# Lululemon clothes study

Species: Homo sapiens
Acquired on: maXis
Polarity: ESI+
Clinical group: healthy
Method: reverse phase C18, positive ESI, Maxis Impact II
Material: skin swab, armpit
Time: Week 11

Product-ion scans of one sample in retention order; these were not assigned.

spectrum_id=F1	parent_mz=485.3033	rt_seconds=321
# MZ	RelativeIntensity
117.0167	0.24
123.0809	0.25
154.1291	0.19
167.1068	0.21
173.1364	0.26
185.1033	0.26
211.1654	0.30
213.1281	0.29
215.1126	0.20
228.1351	0.21
231.1196	0.21
235.0905	0.23
237.1316	0.22
255.1213	0.23
267.0588	0.22
272.1762	0.21
275.1676	0.27
289.2645	0.19
297.0556	0.20
302.0915	0.23
352.1754	0.21
372.2459	0.21
383.2769	0.23
397.2742	0.19
455.1747	0.22
479.8499	0.24
483.3182	0.21
485.3070	1.00
$$$$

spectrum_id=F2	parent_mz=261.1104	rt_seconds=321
# MZ	RelativeIntensity
145.1003	0.19
169.1337	0.26
199.1484	0.26
203.1534	0.18
215.0542	0.08
219.0708	0.13
242.1225	0.14
243.1871	0.25
244.1689	0.15
247.0902	0.21
249.1386	0.18
250.7475	0.05
258.7252	0.10
259.2187	0.16
261.1111	1.00
$$$$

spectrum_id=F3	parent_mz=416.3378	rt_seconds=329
# MZ	RelativeIntensity
120.0715	0.08
125.0962	0.12
131.0863	0.09
134.0651	0.09
135.1187	0.09
145.0451	0.08
150.0618	0.10
159.0680	0.08
167.1425	0.08
175.1480	0.11
183.1250	0.09
187.1107	0.09
189.1128	0.08
191.1090	0.08
195.1691	0.08
201.1541	0.09
235.1237	0.08
245.1341	0.08
255.1622	0.14
263.1770	0.08
292.1978	0.08
319.1755	0.10
339.2499	0.21
360.9175	0.08
363.4188	0.08
379.2881	0.11
414.2878	0.13
416.3386	1.00
$$$$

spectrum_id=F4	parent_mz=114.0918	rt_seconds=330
# MZ	RelativeIntensity
113.0630	0.23
114.0924	1.00
$$$$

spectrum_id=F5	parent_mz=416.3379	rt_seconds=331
# MZ	RelativeIntensity
85.0280	0.14
97.1042	0.05
105.0798	0.05
108.0835	0.04
113.0578	0.05
125.0962	0.04
133.0667	0.12
134.0667	0.05
135.0816	0.04
144.1062	0.05
147.0772	0.05
184.0627	0.04
189.1155	0.05
227.1247	0.07
228.1316	0.05
229.1410	0.05
237.2098	0.05
245.1365	0.05
254.8728	0.05
281.1422	0.08
282.1414	0.05
299.1559	0.05
304.1539	0.04
339.2527	0.07
399.1787	0.05
399.2386	0.07
400.2441	0.05
416.3363	1.00
$$$$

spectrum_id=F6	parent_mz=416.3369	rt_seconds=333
# MZ	RelativeIntensity
119.0827	0.10
129.0674	0.10
132.0688	0.10
133.0649	0.12
134.0558	0.12
139.1084	0.12
145.0807	0.12
147.0809	0.09
153.1734	0.13
177.0029	0.09
185.2194	0.11
189.1592	0.09
222.1049	0.11
227.1261	0.11
233.9981	0.10
245.1183	0.12
253.1714	0.18
265.1447	0.09
268.2636	0.12
281.1424	0.09
295.2112	0.10
313.3143	0.10
356.1434	0.13
379.2863	0.09
393.1401	0.10
399.2457	0.18
414.1801	0.10
416.3350	1.00
$$$$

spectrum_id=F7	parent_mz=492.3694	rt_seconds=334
# MZ	RelativeIntensity
93.0702	0.04
99.0853	0.04
103.0402	0.04
107.0808	0.04
109.0671	0.04
135.1140	0.04
137.1344	0.05
144.0966	0.05
163.1171	0.04
167.1090	0.04
175.1453	0.05
176.1456	0.04
177.1249	0.04
184.0684	0.04
189.1180	0.04
202.1665	0.04
204.1392	0.04
211.0917	0.04
213.1626	0.05
217.1675	0.05
235.0962	0.04
239.1748	0.04
319.1853	0.09
355.1596	0.04
381.1971	0.04
476.3061	0.05
490.2966	0.05
492.3680	1.00
$$$$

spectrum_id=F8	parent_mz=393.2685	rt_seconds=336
# MZ	RelativeIntensity
85.0266	0.69
85.0667	0.51
95.0839	0.69
108.0919	0.89
113.0610	0.56
139.1181	0.80
153.0924	0.56
155.1196	0.73
175.1509	0.56
181.1258	0.62
184.1238	0.53
197.1385	0.64
204.1680	0.64
209.0485	0.71
228.1050	0.87
239.2830	0.51
289.1784	0.53
298.1687	0.87
313.1387	0.91
319.1867	0.53
320.2193	0.60
333.1661	0.73
335.2212	0.87
344.2157	0.69
355.1264	0.60
356.1855	0.56
391.2529	1.00
393.2716	0.98
$$$$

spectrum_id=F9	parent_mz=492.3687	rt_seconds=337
# MZ	RelativeIntensity
109.0674	0.09
109.1049	0.08
135.0450	0.08
137.0566	0.08
145.0981	0.10
161.0867	0.08
162.1348	0.10
167.1147	0.08
169.1029	0.10
177.1228	0.08
187.1467	0.11
191.2335	0.11
201.1632	0.09
231.0655	0.08
235.1672	0.11
237.1779	0.09
243.1744	0.08
253.1470	0.09
270.1336	0.09
305.1768	0.08
319.1837	0.09
349.2743	0.08
363.6933	0.09
415.2834	0.10
448.7021	0.11
472.2813	0.09
489.3284	0.09
492.3700	1.00
$$$$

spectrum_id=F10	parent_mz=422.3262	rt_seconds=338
# MZ	RelativeIntensity
85.0335	0.05
89.0577	0.06
96.0943	0.06
97.0670	0.05
97.0984	0.06
105.0676	0.05
112.0510	0.06
121.1015	0.04
133.1008	0.05
137.1355	0.06
138.1284	0.05
162.1344	0.04
168.0984	0.05
173.1469	0.08
194.1633	0.05
195.9461	0.05
230.9982	0.05
239.1226	0.04
253.2097	0.04
280.2548	0.05
320.2603	0.06
320.2956	0.44
321.2915	0.12
322.2999	0.04
333.1693	0.05
348.2617	0.04
369.1512	0.05
422.3273	1.00
$$$$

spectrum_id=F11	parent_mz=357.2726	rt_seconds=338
# MZ	RelativeIntensity
84.0448	0.21
93.0653	0.16
95.0721	0.16
113.1032	0.18
129.0674	0.29
130.0492	0.35
135.0400	0.20
138.1355	0.21
147.0760	1.00
163.0689	0.16
165.0923	0.16
169.1076	0.16
179.1424	0.15
183.1009	0.14
228.2310	0.15
229.2340	0.15
239.2027	0.18
242.1438	0.15
259.1606	0.18
269.1747	0.18
276.1493	0.17
279.1656	0.16
311.2032	0.16
321.2425	0.16
323.2480	0.14
339.2674	0.21
340.2638	0.16
344.2152	0.18
$$$$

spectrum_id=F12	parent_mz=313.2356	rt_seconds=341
# MZ	RelativeIntensity
105.0696	0.17
117.0854	0.15
137.0981	0.23
138.8549	0.04
144.0966	0.16
149.0630	0.16
150.0276	0.20
161.1014	0.25
163.1527	0.18
185.1220	0.25
187.1298	0.18
188.0954	0.18
209.1547	0.08
223.1242	0.12
249.1822	0.13
253.1810	0.16
266.2814	0.18
267.2406	0.16
271.2303	0.23
278.2845	0.14
279.2454	0.09
293.1892	0.19
294.2157	0.12
295.1258	0.18
295.2011	0.12
298.2301	0.08
306.1542	0.24
313.2333	1.00
$$$$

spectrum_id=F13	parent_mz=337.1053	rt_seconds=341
# MZ	RelativeIntensity
107.0858	0.15
140.1038	0.16
141.1641	0.08
155.9887	0.21
177.1090	0.21
181.1148	0.14
211.1322	0.20
220.7715	0.22
225.0530	0.24
237.1465	0.19
238.1534	0.25
263.0768	0.21
275.0713	0.21
292.2454	0.24
299.1663	0.13
301.2193	0.28
319.1435	0.24
319.1826	0.17
319.2253	0.19
321.2495	0.16
335.2297	0.18
335.2756	0.20
337.1048	1.00
$$$$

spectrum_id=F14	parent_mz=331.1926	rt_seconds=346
# MZ	RelativeIntensity
91.0532	0.16
109.0712	0.49
149.0590	1.00
159.0102	0.28
163.0764	0.44
163.1083	0.43
183.1249	0.36
211.0684	0.38
220.1475	0.30
221.0319	0.30
235.7989	0.34
247.1304	0.28
249.2261	0.36
253.2126	0.39
255.1494	0.39
259.2245	0.36
262.2085	0.31
278.0751	0.33
279.2086	0.41
289.1379	0.26
292.0240	0.20
295.1907	0.52
297.2094	0.43
311.2380	0.31
313.1839	0.79
$$$$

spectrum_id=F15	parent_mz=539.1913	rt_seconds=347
# MZ	RelativeIntensity
95.0857	0.05
97.1297	0.05
102.0682	0.08
125.1006	0.06
135.0816	0.05
163.1095	0.05
201.1314	0.07
209.1172	0.06
227.1251	0.05
247.0897	0.05
247.2025	0.05
257.1319	0.05
258.1484	0.06
259.1788	0.07
265.1448	0.05
295.2341	0.05
300.1660	0.05
331.1801	0.10
332.1775	0.05
343.1628	0.05
348.1203	0.05
405.2718	0.05
446.2152	0.05
489.3708	0.05
521.3675	0.05
523.3520	0.05
537.2936	0.06
539.1860	1.00
$$$$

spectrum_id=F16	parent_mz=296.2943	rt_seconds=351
# MZ	RelativeIntensity
95.0875	0.21
107.0899	0.21
109.0961	0.15
123.0420	0.13
123.1194	0.23
136.1228	0.20
139.0731	0.16
151.0758	0.22
166.1192	0.24
177.1645	0.18
180.1351	0.19
197.1604	0.15
221.1591	0.23
227.0649	0.16
236.9960	0.18
239.1223	0.14
253.1808	0.09
256.1395	0.17
256.2352	0.12
263.1703	0.13
277.2149	0.16
278.1945	0.15
279.2298	0.24
280.1944	0.13
296.2939	1.00
$$$$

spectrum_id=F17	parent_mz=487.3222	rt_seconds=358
# MZ	RelativeIntensity
85.0299	0.18
91.0572	0.16
95.0856	0.16
97.0769	0.13
114.0903	0.17
116.0170	0.37
130.0491	0.13
162.0220	0.33
203.1817	0.15
227.1177	0.16
242.2990	0.13
283.2166	0.15
291.3137	0.16
299.1988	0.22
316.2793	0.13
327.1952	0.23
363.2048	0.13
366.2797	0.19
368.2949	0.14
375.3181	0.19
378.2560	0.13
381.2520	0.13
427.2599	0.13
441.3183	0.13
451.3416	0.14
470.2945	0.27
485.2724	0.13
487.3227	1.00
$$$$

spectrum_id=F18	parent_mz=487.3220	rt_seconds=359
# MZ	RelativeIntensity
95.0881	0.22
97.0670	0.22
99.0866	0.22
111.0813	0.17
144.0143	0.17
151.0785	0.19
179.1772	0.18
187.1082	0.20
193.1298	0.24
204.0826	0.17
259.1768	0.18
291.2685	0.40
297.2443	0.20
334.2136	0.18
348.1840	0.18
358.1613	0.20
367.2675	0.18
389.2925	0.17
414.2903	0.20
425.3397	0.18
427.3299	0.24
453.2968	0.18
470.3054	0.22
471.3655	0.22
473.3457	0.18
477.2705	0.22
485.3331	0.29
487.3195	1.00
$$$$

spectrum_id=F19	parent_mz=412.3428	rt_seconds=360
# MZ	RelativeIntensity
93.0692	0.11
97.1049	0.13
99.0786	0.11
121.1016	0.17
126.9631	0.13
144.1064	0.13
177.1304	0.14
205.0995	0.10
212.0856	0.14
224.1013	0.13
227.1254	0.14
237.1713	0.13
243.1668	0.18
267.1563	0.11
269.2493	0.11
282.2722	0.10
289.1221	0.12
312.2160	0.10
313.2091	0.10
335.1135	0.12
335.2593	0.10
343.3072	0.12
353.2668	0.16
393.2356	0.11
393.3211	0.20
397.2978	0.11
407.7296	0.10
412.3405	1.00
$$$$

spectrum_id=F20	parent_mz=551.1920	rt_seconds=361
# MZ	RelativeIntensity
105.0343	0.14
106.0433	0.09
149.0581	1.00
149.1116	0.10
150.0622	0.18
163.0749	0.09
173.1456	0.08
181.1225	0.08
193.0836	0.56
194.0836	0.08
211.0855	0.07
227.1277	0.08
242.2796	0.09
243.1328	0.09
244.1400	0.08
245.1679	0.08
275.2029	0.08
333.1649	0.09
341.1031	0.10
387.2116	0.08
390.2270	0.08
403.2291	0.08
427.2915	0.09
443.2578	0.09
477.3604	0.08
494.4006	0.08
523.3602	0.08
548.5122	0.09
$$$$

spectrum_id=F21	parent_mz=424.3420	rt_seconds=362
# MZ	RelativeIntensity
85.0296	0.07
86.0315	0.08
95.0874	0.04
97.1177	0.04
133.1027	0.06
137.1351	0.04
150.1273	0.04
165.1329	0.04
167.1087	0.07
198.1204	0.05
205.1986	0.04
230.1056	0.04
241.1216	0.06
245.1927	0.04
245.2228	0.06
255.1616	0.04
257.1154	0.04
263.2345	0.05
274.1665	0.04
276.9998	0.04
304.2331	0.04
305.2134	0.05
322.3107	1.00
323.3134	0.18
405.1537	0.04
407.2217	0.04
409.2859	0.04
424.3414	0.82
$$$$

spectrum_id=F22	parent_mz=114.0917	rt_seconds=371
# MZ	RelativeIntensity
97.0648	0.25
114.0910	1.00
$$$$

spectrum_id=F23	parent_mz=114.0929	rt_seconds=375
# MZ	RelativeIntensity
93.5077	0.28
114.0925	1.00
$$$$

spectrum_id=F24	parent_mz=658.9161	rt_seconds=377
# MZ	RelativeIntensity
109.0983	0.38
124.0803	0.38
133.0848	0.57
137.0981	0.34
163.0739	0.35
165.0942	0.53
173.0956	0.37
177.1149	0.51
194.1105	0.46
209.1128	0.45
211.1200	0.34
214.1203	0.42
247.2047	0.71
252.1712	0.51
294.1174	0.35
343.2145	0.54
353.2032	0.35
377.2414	0.54
378.3330	0.51
407.2019	0.51
435.2143	0.36
484.3089	0.37
507.2878	0.34
553.3558	0.44
648.9494	0.35
650.4133	0.37
656.4313	0.52
658.9176	1.00
$$$$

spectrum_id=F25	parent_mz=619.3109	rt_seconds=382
# MZ	RelativeIntensity
139.0499	0.05
174.9927	0.05
195.1052	0.06
203.1078	0.05
221.0707	0.05
251.1984	0.06
293.1111	0.05
309.1900	0.08
317.1777	0.06
335.1316	0.05
344.2080	0.05
363.2255	0.05
365.2294	0.08
402.2710	0.06
403.2702	0.05
438.1503	0.06
463.2484	0.05
499.2048	0.06
499.3586	0.19
500.3611	0.10
515.3500	0.05
539.3528	0.06
539.4062	0.06
581.4031	0.05
599.4453	0.05
617.3706	0.10
617.4274	0.08
619.3087	1.00
$$$$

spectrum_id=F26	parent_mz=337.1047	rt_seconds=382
# MZ	RelativeIntensity
99.0667	0.17
117.0791	0.11
137.1379	0.14
138.0934	0.12
144.0609	0.18
151.0943	0.19
158.9853	0.18
170.0724	0.21
174.1244	0.18
217.0357	0.16
263.0835	0.12
273.1823	0.19
277.1166	0.10
290.2100	0.11
290.2338	0.11
303.2310	0.10
309.2321	0.19
320.2975	0.14
335.1863	0.10
335.2446	0.17
337.1053	1.00
$$$$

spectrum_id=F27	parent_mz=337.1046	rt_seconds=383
# MZ	RelativeIntensity
94.8742	0.12
107.0489	0.19
116.9541	0.18
149.0950	0.26
149.1193	0.08
178.0965	0.14
203.1221	0.20
203.1675	0.13
221.1211	0.27
235.0598	0.08
243.2299	0.12
259.9886	0.24
291.2152	0.16
301.2473	0.18
304.0640	0.18
321.2392	0.12
335.2232	0.18
337.1060	1.00
$$$$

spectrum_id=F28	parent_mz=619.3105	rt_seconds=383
# MZ	RelativeIntensity
153.0850	0.09
161.0624	0.09
165.0910	0.11
203.1391	0.09
236.2001	0.11
275.2071	0.10
283.1026	0.08
285.2714	0.09
291.1506	0.09
324.2086	0.08
326.2701	0.08
327.2024	0.11
337.0996	0.10
353.2262	0.09
365.2324	0.09
384.2169	0.10
397.2422	0.10
433.3325	0.12
471.3158	0.09
492.2790	0.09
499.3632	0.26
539.1514	0.09
539.4212	0.15
600.4571	0.10
616.3760	0.10
617.3807	0.13
617.4323	0.18
619.3108	1.00
$$$$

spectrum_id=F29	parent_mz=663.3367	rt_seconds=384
# MZ	RelativeIntensity
89.0448	0.05
116.0558	0.05
133.0850	0.06
135.1167	0.05
143.1114	0.06
193.1550	0.05
199.1290	0.06
229.1532	0.05
231.0987	0.05
243.1309	0.06
265.1522	0.05
279.2296	0.05
297.2414	0.05
305.1698	0.05
339.1582	0.08
353.1991	0.05
365.0693	0.05
365.1378	0.06
366.3109	0.06
401.1303	0.05
455.3395	0.06
543.3824	0.18
544.3812	0.05
548.4122	0.05
581.4187	0.05
591.3657	0.05
661.4537	0.12
663.3378	1.00
$$$$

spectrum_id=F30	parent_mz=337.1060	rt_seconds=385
# MZ	RelativeIntensity
99.1165	0.28
107.0841	0.26
111.0815	0.22
114.0926	0.22
135.1723	0.22
171.1158	0.11
177.0883	0.17
265.1554	0.19
265.2495	0.15
269.1493	0.19
272.2011	0.13
273.2651	0.17
298.1210	0.17
316.1346	0.19
319.2867	0.14
320.2946	0.09
321.2433	0.07
327.2102	0.14
333.3774	0.11
335.1724	0.18
335.2334	0.21
335.2760	0.28
337.1060	1.00
$$$$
